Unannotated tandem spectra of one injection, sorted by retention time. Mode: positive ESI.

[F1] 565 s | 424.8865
197.021 / 61
218.925 / 83
220.935 / 152
220.947 / 177
222.940 / 99
225.049 / 99
239.148 / 429
240.151 / 71
240.162 / 64
245.116 / 999
246.123 / 88
272.980 / 59
288.925 / 582
288.958 / 106
289.924 / 99
305.915 / 92
313.919 / 78
331.924 / 66
356.913 / 100
375.170 / 61
395.921 / 85
406.375 / 59

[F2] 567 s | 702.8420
216.924 / 112
217.007 / 85
218.921 / 78
226.952 / 999
226.976 / 159
240.913 / 76
242.927 / 65
253.953 / 62
256.970 / 67
260.929 / 70
288.920 / 82
294.941 / 95
304.905 / 84
334.952 / 84
362.930 / 59
397.295 / 67
430.906 / 399
431.920 / 71
494.000 / 59
510.954 / 89
564.926 / 76
566.899 / 155

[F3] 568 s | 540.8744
200.951 / 587
200.976 / 192
221.140 / 126
226.949 / 618
227.962 / 122
268.940 / 206
270.976 / 122
288.926 / 245
289.811 / 119
294.917 / 251
311.047 / 192
327.204 / 999
328.206 / 136
336.928 / 758
352.802 / 129
399.810 / 140
403.894 / 171
404.911 / 479
432.850 / 203
471.901 / 185
474.944 / 178
485.813 / 171

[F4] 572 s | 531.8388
194.934 / 384
199.130 / 288
200.952 / 408
216.920 / 360
225.051 / 935
226.956 / 999
254.898 / 312
256.962 / 671
262.911 / 424
262.926 / 416
300.902 / 344
322.971 / 280
336.804 / 519
354.810 / 392
361.044 / 408
362.028 / 296
368.946 / 344
465.213 / 416
471.793 / 567
489.798 / 344
489.812 / 567
490.824 / 368

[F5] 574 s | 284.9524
196.117 / 500
197.156 / 583
199.880 / 208
200.960 / 666
200.972 / 812
201.205 / 603
202.811 / 271
203.074 / 500
206.127 / 541
215.000 / 479
225.059 / 479
241.039 / 603
242.147 / 708
250.993 / 437
252.109 / 375
253.970 / 250
255.176 / 812
255.206 / 666
266.286 / 562
268.228 / 603
283.258 / 999
283.294 / 208

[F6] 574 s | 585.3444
225.050 / 321
226.952 / 999
242.923 / 297
246.964 / 126
246.977 / 185
247.036 / 185
265.163 / 171
285.193 / 122
286.925 / 182
293.982 / 122
371.226 / 395
380.960 / 175
404.905 / 265
430.906 / 119
445.918 / 133
451.922 / 234
460.022 / 129
465.848 / 126
491.863 / 140
518.911 / 171
521.148 / 126
565.743 / 126

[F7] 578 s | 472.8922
200.954 / 999
208.890 / 90
225.061 / 71
226.951 / 184
226.990 / 57
234.948 / 57
240.958 / 55
266.936 / 65
269.979 / 55
270.981 / 74
288.921 / 149
294.919 / 210
304.855 / 57
320.955 / 58
327.016 / 57
338.025 / 57
370.936 / 62
413.274 / 60
426.794 / 67
428.800 / 65
470.357 / 80
471.327 / 110

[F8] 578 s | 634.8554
200.955 / 126
226.056 / 109
226.950 / 999
226.970 / 242
226.974 / 140
236.901 / 109
250.897 / 109
253.944 / 157
268.903 / 99
288.923 / 131
362.923 / 496
362.935 / 329
371.170 / 114
376.923 / 104
414.930 / 102
424.898 / 123
430.863 / 114
430.881 / 111
430.906 / 256
430.922 / 240
431.925 / 102
498.897 / 160

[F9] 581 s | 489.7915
200.949 / 473
214.926 / 237
216.925 / 394
220.949 / 315
226.954 / 999
227.958 / 296
229.084 / 204
230.962 / 217
238.945 / 204
242.955 / 230
258.895 / 204
260.987 / 204
263.163 / 210
288.923 / 467
289.927 / 197
301.197 / 217
318.052 / 210
332.990 / 217
354.810 / 296
422.876 / 309
439.881 / 217
471.810 / 223

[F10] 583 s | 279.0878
194.989 / 95
196.002 / 92
201.047 / 999
202.970 / 89
202.999 / 216
203.066 / 127
203.077 / 68
205.014 / 71
205.137 / 71
219.057 / 810
219.114 / 74
220.069 / 68
233.079 / 83
235.183 / 98
236.026 / 68
238.056 / 71
244.926 / 100
249.085 / 80
261.067 / 77
277.177 / 92
277.279 / 98
277.302 / 83

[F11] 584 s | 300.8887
203.066 / 174
207.192 / 145
217.057 / 138
220.071 / 65
220.142 / 152
220.187 / 94
220.976 / 159
221.126 / 261
238.878 / 65
242.970 / 188
245.117 / 999
247.248 / 145
254.207 / 304
255.984 / 87
256.962 / 116
257.244 / 174
258.122 / 159
276.265 / 51
283.119 / 138
283.258 / 224
285.025 / 174
298.308 / 145

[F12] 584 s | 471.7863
200.952 / 999
202.872 / 172
208.976 / 134
218.866 / 142
225.053 / 207
226.893 / 291
226.951 / 517
238.897 / 122
248.909 / 119
256.217 / 165
256.906 / 142
268.907 / 287
283.191 / 122
293.918 / 145
294.913 / 375
295.914 / 145
339.939 / 138
344.974 / 153
432.834 / 142
458.729 / 122
469.331 / 195
469.345 / 161

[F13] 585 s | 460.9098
198.956 / 999
200.949 / 695
200.971 / 242
204.961 / 211
216.944 / 226
220.083 / 219
222.935 / 242
245.127 / 234
254.898 / 219
256.972 / 242
273.218 / 219
274.918 / 234
276.899 / 219
291.060 / 219
308.291 / 242
314.702 / 242
322.883 / 234
327.041 / 242
329.051 / 226
348.932 / 234
416.984 / 226
459.018 / 250

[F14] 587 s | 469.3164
200.952 / 281
225.051 / 306
225.086 / 117
226.953 / 244
226.999 / 117
245.123 / 155
269.959 / 127
270.225 / 127
276.965 / 113
280.897 / 144
283.154 / 185
283.158 / 306
283.176 / 999
288.926 / 216
292.931 / 120
294.915 / 113
294.932 / 216
330.285 / 120
330.913 / 240
408.708 / 117
467.353 / 137
469.320 / 388

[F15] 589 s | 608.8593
198.954 / 462
200.950 / 999
216.919 / 210
225.052 / 248
226.953 / 933
226.978 / 178
270.978 / 198
286.930 / 202
299.011 / 161
311.042 / 169
312.037 / 198
336.927 / 855
361.028 / 223
374.838 / 182
379.035 / 186
404.900 / 239
404.917 / 747
423.888 / 219
430.903 / 351
444.977 / 161
472.907 / 347
556.918 / 190

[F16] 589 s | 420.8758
198.954 / 510
204.955 / 285
211.079 / 161
216.922 / 370
216.953 / 199
220.871 / 177
220.927 / 220
226.950 / 999
228.959 / 188
242.064 / 183
285.793 / 177
289.027 / 161
304.951 / 242
322.968 / 166
324.959 / 242
346.835 / 161
350.995 / 177
353.259 / 172
367.344 / 188
375.327 / 166
379.001 / 177
418.330 / 161

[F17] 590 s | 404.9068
195.120 / 244
200.950 / 999
206.910 / 159
218.878 / 159
220.942 / 207
223.077 / 170
223.090 / 154
226.956 / 399
236.163 / 181
252.973 / 170
258.902 / 170
264.155 / 186
270.875 / 165
317.896 / 175
324.971 / 159
332.007 / 175
336.958 / 276
339.177 / 159
347.163 / 181
357.029 / 298
373.204 / 159
379.029 / 377

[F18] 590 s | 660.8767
198.961 / 281
200.950 / 206
216.924 / 264
216.939 / 176
225.053 / 458
226.950 / 999
226.976 / 214
270.714 / 143
275.885 / 151
318.865 / 160
319.898 / 193
331.933 / 193
355.294 / 197
362.935 / 285
372.870 / 143
388.852 / 210
399.008 / 160
403.187 / 143
430.923 / 164
457.917 / 235
467.886 / 151
566.906 / 189

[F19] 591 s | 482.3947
200.946 / 79
204.077 / 76
221.135 / 165
226.952 / 302
234.894 / 81
239.145 / 89
283.173 / 999
283.197 / 259
284.176 / 165
288.921 / 170
288.938 / 92
300.901 / 104
340.190 / 81
369.081 / 94
371.818 / 84
373.183 / 104
387.988 / 193
421.954 / 84
446.898 / 84
478.979 / 79
480.229 / 130
482.400 / 114

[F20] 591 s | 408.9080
195.123 / 999
196.124 / 245
214.929 / 213
220.919 / 200
223.079 / 200
226.951 / 535
229.135 / 226
248.944 / 226
256.971 / 412
272.932 / 374
272.945 / 702
274.941 / 290
279.169 / 309
294.846 / 361
311.043 / 329
312.944 / 297
338.849 / 303
338.953 / 309
347.991 / 290
363.304 / 206
375.846 / 206
406.326 / 213

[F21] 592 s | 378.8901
195.123 / 999
200.977 / 219
208.880 / 343
218.865 / 219
226.896 / 398
226.934 / 234
227.043 / 258
227.869 / 304
228.917 / 219
252.862 / 429
254.885 / 219
262.027 / 250
274.883 / 226
295.001 / 234
295.929 / 570
310.127 / 250
322.956 / 445
333.058 / 281
337.921 / 234
337.978 / 624
349.111 / 234
349.305 / 226

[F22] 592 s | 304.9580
196.920 / 139
204.931 / 254
220.212 / 147
228.174 / 172
237.074 / 57
238.876 / 229
238.911 / 188
241.859 / 172
242.052 / 74
245.122 / 999
258.983 / 303
261.255 / 106
264.967 / 188
272.245 / 205
273.124 / 180
275.083 / 164
275.205 / 205
288.187 / 172
288.228 / 254
301.920 / 115

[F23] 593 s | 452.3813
200.951 / 169
222.942 / 180
226.943 / 227
239.151 / 999
239.167 / 164
240.150 / 280
240.154 / 465
240.158 / 322
248.950 / 227
273.155 / 159
294.815 / 164
298.974 / 153
305.936 / 159
318.896 / 159
333.951 / 159
335.952 / 180
379.917 / 159
383.056 / 196
405.862 / 159
409.838 / 159
410.951 / 153
449.381 / 222

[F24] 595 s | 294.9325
194.867 / 224
201.042 / 210
203.107 / 232
208.912 / 138
218.055 / 138
218.152 / 224
221.197 / 174
223.164 / 246
225.023 / 405
225.050 / 478
226.052 / 224
226.952 / 999
231.100 / 159
235.178 / 159
240.989 / 217
241.198 / 203
254.927 / 239
264.264 / 152
278.251 / 145
279.081 / 174
293.195 / 268
293.222 / 159

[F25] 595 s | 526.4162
198.953 / 240
200.947 / 163
221.137 / 190
225.057 / 186
226.956 / 484
257.966 / 225
263.147 / 190
267.777 / 163
288.922 / 201
320.958 / 399
327.205 / 999
327.242 / 228
328.205 / 414
333.029 / 170
334.814 / 213
334.932 / 418
367.286 / 159
392.886 / 163
469.329 / 271
500.902 / 163
524.596 / 217
526.421 / 236

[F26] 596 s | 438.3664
207.122 / 81
215.944 / 86
226.957 / 86
232.905 / 96
232.917 / 194
239.150 / 999
239.176 / 96
239.239 / 81
301.211 / 246
304.884 / 115
306.868 / 93
316.963 / 98
317.896 / 81
333.035 / 86
345.960 / 91
361.015 / 110
371.157 / 134
377.909 / 96
380.284 / 86
382.928 / 86
399.036 / 84
421.334 / 91

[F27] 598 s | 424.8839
203.068 / 170
218.924 / 98
220.941 / 259
226.951 / 204
227.047 / 53
239.149 / 359
239.171 / 80
240.158 / 70
244.904 / 70
245.118 / 999
245.155 / 74
246.111 / 62
247.111 / 114
247.149 / 50
288.923 / 410
288.941 / 97
289.923 / 59
296.963 / 50
324.317 / 48
354.999 / 61
358.935 / 54
363.935 / 80

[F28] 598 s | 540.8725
200.952 / 737
200.966 / 193
216.920 / 165
225.059 / 230
226.954 / 810
226.986 / 246
267.098 / 181
268.939 / 201
311.043 / 177
327.209 / 447
328.204 / 415
330.848 / 214
336.929 / 999
337.929 / 185
352.903 / 197
386.929 / 218
394.934 / 165
404.908 / 568
467.799 / 185
472.892 / 173
483.810 / 210
530.824 / 205

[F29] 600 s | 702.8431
198.958 / 104
225.047 / 64
226.058 / 80
226.950 / 999
253.146 / 59
262.922 / 78
275.932 / 59
284.957 / 72
288.919 / 75
328.871 / 83
362.924 / 200
362.946 / 90
430.915 / 536
430.955 / 139
431.106 / 83
465.226 / 80
488.857 / 66
498.896 / 94
498.913 / 75
528.861 / 82
566.885 / 201
608.223 / 61

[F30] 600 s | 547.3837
200.953 / 88
211.025 / 49
226.953 / 253
232.908 / 51
246.903 / 63
254.971 / 52
298.953 / 62
305.137 / 999
305.172 / 181
305.188 / 63
306.144 / 193
306.176 / 55
323.149 / 229
327.066 / 52
336.797 / 82
361.037 / 58
381.800 / 127
471.801 / 82
478.933 / 76
478.947 / 80
479.240 / 68
489.797 / 92

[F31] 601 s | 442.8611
219.174 / 303
226.955 / 999
230.881 / 237
236.974 / 360
240.902 / 344
247.002 / 221
256.946 / 221
260.906 / 254
278.895 / 221
282.920 / 279
283.010 / 229
301.106 / 279
306.909 / 369
309.144 / 229
314.860 / 221
328.064 / 262
347.320 / 237
362.902 / 229
403.919 / 287
426.012 / 328
441.287 / 352
441.314 / 254

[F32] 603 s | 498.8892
225.050 / 172
226.950 / 999
226.970 / 170
227.045 / 33
227.954 / 32
229.213 / 32
283.179 / 132
293.041 / 96
322.951 / 47
322.956 / 67
361.030 / 68
428.847 / 34

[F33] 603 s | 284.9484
197.128 / 736
199.003 / 394
204.005 / 789
208.079 / 736
210.035 / 684
217.016 / 342
218.917 / 657
219.207 / 815
223.079 / 421
224.056 / 868
224.127 / 631
226.103 / 710
227.149 / 657
233.157 / 684
238.926 / 789
240.248 / 789
246.788 / 394
251.080 / 631
259.180 / 289
265.121 / 999
268.191 / 684
269.242 / 815

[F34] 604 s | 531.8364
197.021 / 163
198.952 / 280
200.948 / 313
200.954 / 276
225.074 / 238
226.951 / 999
288.922 / 330
312.807 / 167
326.901 / 322
329.220 / 351
336.803 / 297
348.905 / 167
398.900 / 213
426.796 / 222
444.833 / 192
465.216 / 184
471.815 / 238
485.860 / 205
489.778 / 209
489.802 / 723
515.419 / 188
529.494 / 196

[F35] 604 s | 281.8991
203.069 / 252
203.081 / 104
204.950 / 87
205.014 / 118
213.933 / 101
214.934 / 124
219.057 / 185
225.155 / 84
231.987 / 101
240.908 / 91
242.083 / 121
243.139 / 108
250.173 / 346
250.183 / 235
253.860 / 81
254.973 / 87
263.238 / 94
273.980 / 87
279.099 / 111
280.097 / 999
280.131 / 118
280.265 / 161

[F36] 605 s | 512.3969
224.883 / 181
226.952 / 833
256.970 / 186
260.888 / 261
276.971 / 176
278.897 / 241
288.925 / 316
306.897 / 547
307.894 / 201
308.892 / 291
327.198 / 999
327.224 / 181
327.267 / 256
328.199 / 477
328.910 / 181
336.917 / 176
350.999 / 251
381.799 / 367
409.863 / 221
410.120 / 196
444.893 / 266
472.796 / 186

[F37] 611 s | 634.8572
198.953 / 224
218.918 / 164
225.051 / 364
226.949 / 999
227.959 / 212
242.924 / 212
254.890 / 152
268.898 / 188
281.882 / 122
294.922 / 295
298.955 / 164
361.023 / 206
361.036 / 149
362.030 / 274
362.925 / 981
363.933 / 203
370.899 / 161
381.885 / 149
388.910 / 131
430.918 / 471
430.936 / 322
450.884 / 125

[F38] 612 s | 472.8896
195.873 / 191
200.951 / 999
200.981 / 133
202.970 / 159
210.995 / 108
226.893 / 249
226.954 / 285
233.147 / 105
251.111 / 105
254.868 / 112
260.886 / 112
268.969 / 123
275.886 / 155
303.078 / 108
308.907 / 112
312.940 / 108
336.924 / 133
379.028 / 206
380.017 / 166
411.324 / 115
470.326 / 206
471.206 / 112

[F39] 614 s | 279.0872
195.017 / 107
197.001 / 259
200.002 / 127
201.044 / 999
201.064 / 127
201.079 / 132
201.109 / 173
202.053 / 185
202.998 / 210
203.070 / 325
206.019 / 107
206.956 / 103
217.039 / 123
218.086 / 152
219.056 / 765
219.080 / 103
219.091 / 107
221.008 / 103
223.095 / 136
230.955 / 148
238.039 / 152
277.169 / 111

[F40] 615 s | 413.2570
198.942 / 254
199.147 / 237
206.914 / 254
225.048 / 409
226.952 / 999
229.095 / 434
232.904 / 270
247.171 / 287
250.164 / 246
255.091 / 246
277.895 / 377
278.895 / 270
278.956 / 262
288.923 / 270
301.145 / 459
337.986 / 270
356.801 / 246
363.926 / 295
371.172 / 278
387.989 / 262
397.389 / 270
411.339 / 254

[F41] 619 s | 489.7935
198.953 / 193
200.959 / 164
208.885 / 142
216.928 / 403
226.954 / 999
226.985 / 124
237.784 / 127
294.928 / 142
301.808 / 156
318.798 / 164
336.917 / 131
352.980 / 127
354.829 / 145
354.905 / 200
355.015 / 211
357.138 / 131
388.903 / 131
419.351 / 171
429.981 / 171
439.047 / 134
444.881 / 138
471.786 / 160

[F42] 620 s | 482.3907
198.952 / 147
218.953 / 92
220.924 / 86
225.057 / 84
226.951 / 590
254.907 / 102
272.965 / 137
278.965 / 114
283.178 / 999
283.196 / 206
284.178 / 114
288.915 / 163
294.926 / 140
296.903 / 86
297.140 / 99
334.945 / 79
338.927 / 130
350.376 / 92
362.826 / 79
377.121 / 79
412.973 / 132
446.808 / 81

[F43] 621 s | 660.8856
198.958 / 133
215.034 / 101
216.924 / 187
226.952 / 999
226.976 / 95
227.043 / 101
231.155 / 107
232.893 / 98
256.952 / 184
268.926 / 95
288.923 / 193
294.939 / 178
308.931 / 142
318.789 / 151
321.849 / 104
414.883 / 130
418.142 / 133
437.870 / 148
447.882 / 101
530.917 / 98
592.916 / 267
626.868 / 136

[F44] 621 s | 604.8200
197.021 / 127
200.948 / 143
220.919 / 117
220.952 / 171
225.052 / 308
226.950 / 999
288.921 / 330
294.930 / 133
294.942 / 146
300.890 / 133
309.291 / 127
336.801 / 273
336.923 / 168
336.943 / 143
365.683 / 127
381.793 / 146
398.816 / 130
398.894 / 235
400.910 / 181
404.926 / 216
426.799 / 184
464.949 / 165

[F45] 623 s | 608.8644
200.955 / 508
204.922 / 166
225.054 / 250
226.893 / 96
226.953 / 999
227.955 / 128
255.972 / 82
258.960 / 91
290.917 / 118
304.968 / 113
307.264 / 118
309.295 / 108
332.910 / 101
336.930 / 636
404.902 / 101
411.870 / 82
413.867 / 89
432.834 / 84
472.892 / 137
472.909 / 111
474.941 / 111
523.830 / 96

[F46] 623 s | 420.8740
216.924 / 592
216.935 / 384
221.138 / 223
223.116 / 238
226.948 / 407
237.904 / 246
239.176 / 215
241.057 / 223
252.966 / 207
253.161 / 215
261.888 / 223
268.068 / 207
284.974 / 207
289.877 / 223
295.050 / 223
316.868 / 207
322.960 / 999
332.992 / 230
340.919 / 238
355.007 / 715
374.829 / 223
407.346 / 353

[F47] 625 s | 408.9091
194.932 / 180
195.123 / 999
196.126 / 490
197.139 / 185
197.191 / 168
200.890 / 180
204.957 / 437
217.075 / 168
218.870 / 293
219.175 / 168
226.951 / 257
239.148 / 215
245.211 / 180
270.945 / 191
272.947 / 413
272.951 / 490
275.889 / 191
285.964 / 174
291.708 / 191
352.187 / 197
371.204 / 191
406.328 / 287

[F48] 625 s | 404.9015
195.122 / 268
199.121 / 159
200.953 / 999
223.054 / 139
224.169 / 134
236.947 / 144
239.207 / 139
241.046 / 154
253.039 / 134
256.974 / 159
267.096 / 134
279.150 / 154
284.919 / 224
290.946 / 134
293.164 / 164
304.177 / 149
320.004 / 219
334.917 / 134
357.015 / 164
358.970 / 174
371.196 / 134
372.199 / 134

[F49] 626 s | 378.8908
195.123 / 999
196.126 / 173
204.081 / 270
208.910 / 162
226.896 / 286
236.872 / 389
243.027 / 178
243.930 / 184
254.894 / 227
272.990 / 184
285.108 / 173
296.969 / 178
309.925 / 184
318.179 / 216
319.224 / 167
323.092 / 178
327.022 / 178
333.063 / 265
335.981 / 227
336.968 / 227
337.978 / 751
377.199 / 173

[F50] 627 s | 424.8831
203.068 / 191
205.071 / 84
214.917 / 55
220.939 / 317
221.937 / 85
225.051 / 179
226.941 / 94
226.945 / 139
226.956 / 132
239.148 / 619
239.191 / 59
245.119 / 999
246.120 / 154
250.909 / 119
261.044 / 55
263.130 / 90
277.950 / 55
288.917 / 176
288.930 / 292
290.904 / 54
324.337 / 74
355.010 / 90

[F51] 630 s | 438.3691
211.001 / 55
226.954 / 72
232.907 / 227
239.149 / 999
239.176 / 69
240.150 / 62
240.154 / 110
240.159 / 74
245.950 / 62
247.200 / 84
279.133 / 55
290.165 / 57
300.897 / 65
301.206 / 103
304.965 / 82
306.146 / 89
311.039 / 55
343.306 / 57
363.929 / 64
370.977 / 84
379.017 / 60
409.938 / 115

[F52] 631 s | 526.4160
198.956 / 316
200.951 / 171
225.054 / 122
226.950 / 999
226.983 / 251
227.052 / 184
255.907 / 126
257.248 / 142
262.934 / 216
275.888 / 264
306.896 / 164
327.030 / 139
327.181 / 155
327.201 / 877
328.208 / 174
342.966 / 177
362.921 / 235
372.884 / 148
404.916 / 151
411.961 / 135
469.325 / 142
523.603 / 184

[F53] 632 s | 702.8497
198.954 / 145
200.960 / 105
225.051 / 202
226.952 / 999
226.972 / 62
256.964 / 64
262.917 / 79
294.919 / 60
294.939 / 80
301.207 / 93
362.915 / 79
362.932 / 86
365.759 / 54
378.959 / 65
384.910 / 62
428.906 / 73
430.915 / 410
452.865 / 65
498.905 / 54
566.880 / 136
635.832 / 59
654.975 / 58

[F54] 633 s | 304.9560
203.026 / 191
205.150 / 213
217.865 / 176
232.876 / 220
236.897 / 257
237.935 / 191
245.121 / 999
245.295 / 228
245.880 / 228
246.079 / 242
246.158 / 213
246.937 / 220
253.872 / 213
254.915 / 125
255.042 / 132
257.227 / 125
261.096 / 169
264.962 / 250
269.119 / 206
273.170 / 154
279.010 / 169
286.969 / 147

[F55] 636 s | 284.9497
197.847 / 354
205.200 / 838
207.099 / 451
208.945 / 419
219.171 / 741
226.987 / 999
230.170 / 805
244.902 / 644
244.973 / 741
245.117 / 644
252.207 / 644
263.171 / 870
265.208 / 676
269.162 / 902
269.277 / 322

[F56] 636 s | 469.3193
200.952 / 285
203.079 / 125
218.921 / 141
219.139 / 122
226.950 / 349
226.964 / 217
237.225 / 122
245.117 / 289
262.919 / 129
266.912 / 190
283.174 / 999
294.919 / 315
317.882 / 129
334.934 / 178
353.901 / 190
355.891 / 129
382.062 / 125
399.859 / 125
413.259 / 384
426.795 / 334
428.798 / 133
467.391 / 198

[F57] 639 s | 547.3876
211.024 / 74
216.924 / 88
225.056 / 91
226.951 / 420
226.974 / 49
227.058 / 48
243.941 / 57
285.013 / 50
305.139 / 999
306.142 / 152
307.146 / 64
323.148 / 251
323.165 / 48
324.963 / 62
346.933 / 57
368.846 / 59
369.204 / 48
387.009 / 53
471.787 / 75
479.237 / 63
489.805 / 187
492.013 / 48

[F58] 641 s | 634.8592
225.052 / 339
226.952 / 999
230.888 / 73
242.927 / 92
242.939 / 73
268.902 / 101
294.939 / 109
341.027 / 75
350.835 / 84
361.025 / 281
362.927 / 654
427.892 / 92
430.900 / 544
430.922 / 467
444.865 / 103
444.885 / 105
448.909 / 130
457.887 / 94
475.776 / 96
498.845 / 103
501.841 / 92
625.552 / 86

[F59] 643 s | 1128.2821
221.083 / 157
225.047 / 195
226.952 / 574
226.972 / 114
239.095 / 768
240.096 / 226
281.050 / 205
285.021 / 107
295.104 / 186
299.064 / 567
300.073 / 114
355.068 / 999
356.074 / 229
357.069 / 145
359.027 / 328
360.025 / 148
362.930 / 101
415.043 / 211
429.093 / 564
430.087 / 328
431.079 / 177
503.111 / 157

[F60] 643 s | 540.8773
200.953 / 999
226.948 / 470
260.930 / 167
268.937 / 170
272.939 / 136
288.924 / 256
292.928 / 164
294.916 / 143
302.883 / 174
313.026 / 157
319.790 / 184
327.202 / 658
330.850 / 218
336.928 / 805
336.999 / 181
403.076 / 164
404.912 / 303
404.932 / 140
407.027 / 174
449.000 / 174
472.780 / 164
538.396 / 133
